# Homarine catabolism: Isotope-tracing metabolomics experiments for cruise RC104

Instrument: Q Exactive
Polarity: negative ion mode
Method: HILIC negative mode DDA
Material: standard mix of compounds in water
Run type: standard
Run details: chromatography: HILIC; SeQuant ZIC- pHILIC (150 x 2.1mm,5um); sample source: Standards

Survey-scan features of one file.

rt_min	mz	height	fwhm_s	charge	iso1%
2.99	92.0322	1.8e4	23	-	-
2.99	147.0302	1.5e4	7	-	-
2.99	151.0696	1.4e4	15	-	-
2.99	61.9909	1.3e4	27	-	-
3.01	157.0861	1.4e4	14	-	-
3.03	95.0602	2.4e4	35	-	-
3.03	84.0190	2.2e4	21	-	-
3.03	151.0615	2.0e4	49	-	-
3.06	242.0860	4.4e4	22	-	-
3.06	94.0398	1.8e4	22	-	-
3.06	106.0476	1.5e4	23	-	-
3.08	138.9094	1.1e4	15	-	-
3.08	132.8667	1.1e4	22	-	-
3.10	122.0317	2.6e4	40	-	-
3.10	125.0253	1.4e4	18	-	-
3.10	160.0143	1.4e4	29	-	-
3.10	171.1018	1.3e4	10	-	-
3.12	84.0442	2.5e4	26	-	-
3.12	174.0776	2.1e4	42	-	-
3.12	150.0262	1.9e4	7	-	-
3.12	188.0927	1.8e4	62	-	-
3.12	118.9257	1.5e4	28	-	-
3.12	88.0027	1.2e4	14	-	-
3.12	112.0392	1.1e4	13	-	-
3.12	171.0192	1.1e4	22	-	-
3.14	146.0714	7.3e4	5	-	-
3.14	175.0617	6.4e4	18	-	-
3.14	172.0620	5.8e4	5	-	-
3.14	90.0085	4.5e4	23	-	-
3.14	189.0775	4.1e4	5	-	-
3.14	133.0397	3.9e4	5	-	-
3.14	135.0665	3.9e4	5	-	-
3.14	146.0350	3.8e4	6	-	-
3.14	135.0553	3.7e4	5	-	-
3.14	190.0726	3.7e4	6	-	-
3.14	89.0132	3.2e4	5	-	-
3.14	183.0669	3.1e4	30	-	-
3.14	158.0714	2.3e4	29	-	-
3.14	203.0931	2.2e4	57	-	-
3.14	117.0446	2.1e4	26	-	-
